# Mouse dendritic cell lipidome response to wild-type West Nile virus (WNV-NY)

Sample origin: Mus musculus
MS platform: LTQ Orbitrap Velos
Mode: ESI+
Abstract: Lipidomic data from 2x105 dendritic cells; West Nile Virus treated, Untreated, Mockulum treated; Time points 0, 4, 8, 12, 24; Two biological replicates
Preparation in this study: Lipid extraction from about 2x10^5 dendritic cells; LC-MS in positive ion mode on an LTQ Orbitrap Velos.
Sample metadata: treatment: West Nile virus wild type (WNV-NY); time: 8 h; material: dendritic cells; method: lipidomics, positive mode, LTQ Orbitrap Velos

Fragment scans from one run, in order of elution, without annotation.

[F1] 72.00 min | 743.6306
peak	mass	Rel. Int.
1	271.0513	1000
2	239.0612	895
3	255.0561	571
4	253.0408	498
5	237.0452	303
6	227.0248	263
7	243.0202	226
8	211.0299	75
9	225.0083	57
10	209.0143	55
11	221.0500	49

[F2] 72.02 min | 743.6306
peak	mass	Rel. Int.
1	725.6328	1000
2	473.3496	927
3	461.3643	456
4	713.6304	292
5	489.3436	274
6	491.2288	137
7	237.0077	132
8	731.6715	78
9	234.9894	77
10	724.3085	73
11	220.9829	58
12	708.5248	50
13	477.2633	38
14	712.5969	33
15	726.5117	32
16	701.7546	31

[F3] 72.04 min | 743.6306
peak	mass	Rel. Int.
1	473.3181	1000
2	725.5077	1000
3	461.2948	448
4	489.2892	292
5	713.6736	267
6	236.9128	131
7	491.3178	105
8	731.5377	82
9	220.9907	69
10	479.3485	63
11	507.3695	53
12	472.3450	52
13	712.6929	49
14	235.0155	40
15	477.2746	39
16	683.6542	37
17	726.5256	37

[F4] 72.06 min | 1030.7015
peak	mass	Rel. Int.
1	935.7264	1000
2	995.7426	529
3	965.6720	375
4	1013.8169	263
5	863.4893	200
6	1013.0936	141
7	851.5518	128
8	1012.3260	82
9	833.6456	81
10	953.6677	73
11	821.7112	64
12	1000.8160	62
13	881.5610	61
14	778.1758	56
15	992.7865	38
16	978.1144	37
17	882.8026	35
18	969.1393	32
19	665.6456	32
20	535.6610	31

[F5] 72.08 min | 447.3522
peak	mass	Rel. Int.
1	289.1019	1000
2	141.0671	750
3	307.1601	378
4	85.0564	234
5	99.0884	183
6	288.1696	67
7	148.9639	61

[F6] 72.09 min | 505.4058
peak	mass	Rel. Int.
1	487.4881	1000
2	227.2204	615
3	255.3024	553
4	209.1961	389
5	488.3808	300
6	253.2203	246
7	281.2779	241
8	263.3101	129
9	235.2578	113
10	219.2549	103
11	445.5079	87
12	207.2383	85
13	449.4779	80
14	241.2364	78
15	497.0073	77
16	221.2355	72
17	469.5461	71
18	149.1411	70
19	111.1154	67
20	291.2889	64
21	199.2152	55
22	417.4117	53

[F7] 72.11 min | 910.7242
peak	mass	Rel. Int.
1	892.8994	1000
2	658.2742	491
3	847.6827	431
4	863.6523	355
5	475.1301	283
6	657.2018	277
7	817.6843	231
8	877.7129	187
9	831.6610	175
10	883.4592	170
11	893.8789	165
12	849.7333	160
13	593.2973	140
14	687.5034	130
15	811.0074	115
16	867.1365	114
17	833.7935	98
18	597.7284	90
19	659.4641	86
20	517.1046	84
21	850.6952	78
22	405.8925	77

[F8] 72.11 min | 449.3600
peak	mass	Rel. Int.
1	149.0247	1000
2	150.0281	623
3	151.0279	284
4	116.9687	156
5	176.9633	155
6	278.9733	153
7	310.2663	140
8	109.8634	125
9	117.9440	121

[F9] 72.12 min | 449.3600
peak	mass	Rel. Int.
1	290.2017	1000
2	291.1711	898
3	141.1131	897
4	142.1285	750
5	309.1969	472
6	85.0917	458
7	289.1392	406
8	431.3184	383
9	308.1865	337
10	100.1011	190
11	432.3584	122
12	150.1178	76
13	148.9727	65
14	307.2087	56
15	393.2641	44
16	391.3489	41
17	389.1808	39
18	413.4203	39
19	433.2906	30

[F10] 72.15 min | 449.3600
peak	mass	Rel. Int.
1	291.1531	1000
2	290.1542	951
3	141.1087	870
4	142.1003	841
5	309.2489	473
6	431.4509	402
7	289.1270	361
8	308.2304	359
9	99.0808	265
10	143.0927	255
11	307.2189	145
12	100.1200	126
13	149.0330	107
14	432.3309	76
15	430.5276	57
16	433.2091	43
17	150.0754	41
18	413.4529	36

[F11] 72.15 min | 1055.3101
peak	mass	Rel. Int.
1	299.0652	1000
2	355.0731	980
3	359.0324	757
4	149.0464	722
5	221.0862	686
6	239.0976	638
7	225.0447	634
8	281.0530	462
9	356.0730	443
10	415.0400	400
11	300.0625	372
12	285.0133	370
13	167.0569	348
14	360.0298	314
15	341.0188	213
16	282.3359	160
17	400.9960	156
18	416.0415	155
19	282.0520	153
20	150.0449	149
21	269.8325	148
22	868.1130	136

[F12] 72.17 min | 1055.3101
peak	mass	Rel. Int.
1	355.0885	1000
2	356.0760	485
3	281.0503	453
4	429.1409	427
5	1038.0675	322
6	504.2097	322
7	1036.9204	305
8	430.2126	254
9	503.1766	240
10	341.0777	174
11	282.0458	170
12	267.0815	108
13	803.3051	108
14	342.0956	96
15	250.9960	87
16	415.0527	83
17	551.0400	77
18	416.1723	70
19	325.0567	67
20	1019.0818	65
21	327.0187	63
22	267.9566	57

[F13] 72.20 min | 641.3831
peak	mass	Rel. Int.
1	623.5945	1000
2	624.5574	510
3	195.0375	504
4	622.6758	421
5	283.2526	398
6	591.5793	206
7	388.7079	140
8	311.3223	95
9	473.2354	73
10	231.1996	70
11	585.4131	68
12	385.3115	65
13	590.6088	61
14	581.7760	61
15	605.6757	58
16	255.3007	57
17	632.3528	54
18	289.2476	53
19	369.9562	52
20	443.4756	51
21	137.1110	51
22	163.0387	47

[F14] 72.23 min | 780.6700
peak	mass	Rel. Int.
1	745.6567	1000
2	763.6357	176
3	762.7712	131
4	509.5228	99
5	733.7344	68
6	744.5515	57
7	521.5745	34
8	507.5341	33
9	537.5195	31

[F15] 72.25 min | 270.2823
peak	mass	Rel. Int.
1	158.1184	1000
2	252.2751	476
3	210.2476	130
4	253.2815	109
5	196.1968	59
6	235.2017	48
7	159.1759	47
8	238.1613	45
9	234.2741	42
10	195.1454	41

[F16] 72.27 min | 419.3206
peak	mass	Rel. Int.
1	275.0484	1000
2	127.0450	894
3	293.0432	419
4	401.4056	407
5	149.0296	296
6	289.1288	227
7	261.1321	130
8	141.1544	101
9	167.0930	99
10	279.1045	83
11	402.2509	77
12	113.0898	76
13	107.1028	66
14	195.1673	54
15	385.3641	54
16	307.2087	51
17	303.3444	47
18	252.1759	39
19	363.1938	37
20	247.2928	37
21	359.2556	34
22	390.9482	34

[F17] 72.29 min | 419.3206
peak	mass	Rel. Int.
1	275.0659	1000
2	127.0305	595
3	149.0470	327
4	293.2144	295
5	401.2775	278
6	261.0982	179
7	289.2390	168
8	402.4231	120
9	279.2440	99
10	141.1342	97
11	113.1265	80
12	359.2352	76
13	307.2580	67
14	167.0656	43
15	107.1093	38
16	392.2024	31
17	195.0604	31
18	378.7684	31

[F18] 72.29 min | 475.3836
peak	mass	Rel. Int.
1	149.0248	1000
2	289.0910	435
3	213.0571	434
4	109.1028	363
5	278.9489	213
6	95.0871	204
7	252.7551	203
8	437.0984	171
9	204.1310	167
10	437.9962	156

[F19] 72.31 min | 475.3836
peak	mass	Rel. Int.
1	457.4290	1000
2	289.1956	888
3	141.0865	547
4	317.2471	535
5	222.9290	470
6	155.1605	368
7	419.3892	349
8	303.2202	325
9	321.2808	306
10	307.1778	286
11	149.1271	283
12	335.3744	272
13	458.2882	230
14	439.3923	198
15	169.1644	180
16	83.0818	156
17	279.1125	144
18	431.3676	143
19	238.0011	132
20	363.1993	128
21	167.1127	125
22	415.4100	119

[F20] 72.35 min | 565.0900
peak	mass	Rel. Int.
1	371.0661	1000
2	547.6207	630
3	509.2055	580
4	309.3769	368
5	546.6465	317
6	281.3292	214
7	548.4821	204
8	515.7035	145
9	327.3854	137
10	335.2387	112
11	513.4766	109
12	313.2242	103
13	283.2407	91
14	491.5253	80
15	237.0931	77
16	514.6089	71
17	505.3739	58
18	425.4817	56
19	509.8111	53
20	255.2159	52
21	510.6774	50
22	370.4106	49

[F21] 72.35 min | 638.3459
peak	mass	Rel. Int.
1	582.2518	1000
2	526.1885	261
3	581.2497	124
4	283.2665	96
5	311.2973	93
6	525.1857	87
7	394.0936	78
8	393.0905	73
9	95.0866	51
10	337.0272	48
11	109.1024	43
12	97.1024	39
13	338.0381	32

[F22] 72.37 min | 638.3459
peak	mass	Rel. Int.
1	582.3239	1000
2	621.5709	277
3	620.8550	194
4	581.2689	130
5	311.3787	65
6	619.7884	56
7	283.2743	51
8	526.3006	51
9	578.5416	31

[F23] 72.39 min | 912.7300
peak	mass	Rel. Int.
1	894.9052	1000
2	895.9220	216
3	877.0565	205
4	833.6333	189
5	849.9468	146
6	475.1155	135
7	868.9213	119
8	864.7878	112
9	504.1703	111
10	532.2482	96
11	518.9307	94
12	643.5169	94
13	628.5613	87
14	726.1183	84
15	702.3671	84
16	819.4462	83
17	867.1531	81
18	632.2963	77
19	660.4722	77
20	477.0881	76
21	491.1377	76
22	729.1505	75

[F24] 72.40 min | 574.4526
peak	mass	Rel. Int.
1	128.1084	1000
2	97.1018	760
3	240.9868	586
4	305.9940	573
5	171.9054	512
6	103.9874	509
7	448.8837	489
8	268.0683	477
9	166.1965	468
10	335.2630	439
11	113.9431	422

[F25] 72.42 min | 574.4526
peak	mass	Rel. Int.
1	556.5668	1000
2	557.5701	769
3	128.0210	536
4	447.3802	237
5	514.4084	205
6	499.9761	86
7	525.6417	80
8	255.2631	70
9	454.4836	67
10	515.5488	66
11	293.0465	65
12	434.1149	65
13	282.2310	55
14	530.1403	54
15	471.4778	53
16	286.0735	50
17	268.1539	47
18	533.2424	46
19	546.3579	46
20	461.4708	45
21	524.5832	42
22	450.7540	41

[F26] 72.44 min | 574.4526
peak	mass	Rel. Int.
1	556.5076	1000
2	557.6163	777
3	128.1108	422
4	447.4509	268
5	514.3532	216
6	538.5873	134
7	539.5719	120
8	283.2650	119
9	448.7850	95
10	434.2272	94
11	472.5211	86
12	565.7253	82
13	406.3743	78
14	445.3092	76
15	560.9896	56
16	236.1719	51
17	517.4711	48
18	516.4268	48
19	310.3466	48
20	518.2352	48
21	462.2865	47
22	286.2907	43

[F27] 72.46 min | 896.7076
peak	mass	Rel. Int.
1	879.8751	1000
2	878.8845	496
3	599.6310	385
4	881.0640	101
5	479.5663	81
6	602.0832	79
7	836.8654	69
8	854.8916	66
9	686.4727	64
10	767.5510	61
11	597.5480	56
12	785.1876	48
13	521.6456	47
14	764.8258	45
15	833.8745	44
16	811.8927	43
17	861.9735	39
18	623.7300	38
19	869.9943	37
20	640.6761	35
21	530.5286	34
22	853.1334	33

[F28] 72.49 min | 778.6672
peak	mass	Rel. Int.
1	743.6285	1000
2	761.6771	139
3	507.4873	123
4	760.8286	114
5	535.4843	51
6	731.6246	46
7	521.5145	43

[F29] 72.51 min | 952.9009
peak	mass	Rel. Int.
1	934.8809	1000
2	845.6969	815
3	905.5894	561
4	875.7429	461
5	936.0667	455
6	621.4669	425
7	874.9668	327
8	893.1207	187
9	941.2080	134
10	701.2825	126
11	824.2083	123
12	651.7780	119
13	283.3212	101
14	835.3765	101
15	697.6171	97
16	699.1423	90
17	910.8900	90
18	597.6777	89
19	652.6122	87
20	894.0298	79
21	588.6875	78
22	686.4045	77

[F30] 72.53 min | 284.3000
peak	mass	Rel. Int.
1	158.1310	1000
2	256.3133	958
3	266.2576	809
4	239.2556	175
5	170.1860	172
6	223.1727	153
7	127.1406	125
8	242.2675	98
9	199.2531	63
10	142.1010	61
11	252.3172	59
12	241.2522	53
13	155.1741	49
14	225.1364	48
15	221.2638	47
16	257.1732	47
17	210.8850	47
18	115.1403	46
19	172.2067	42
20	200.2527	42
21	142.9621	41
22	165.2119	39
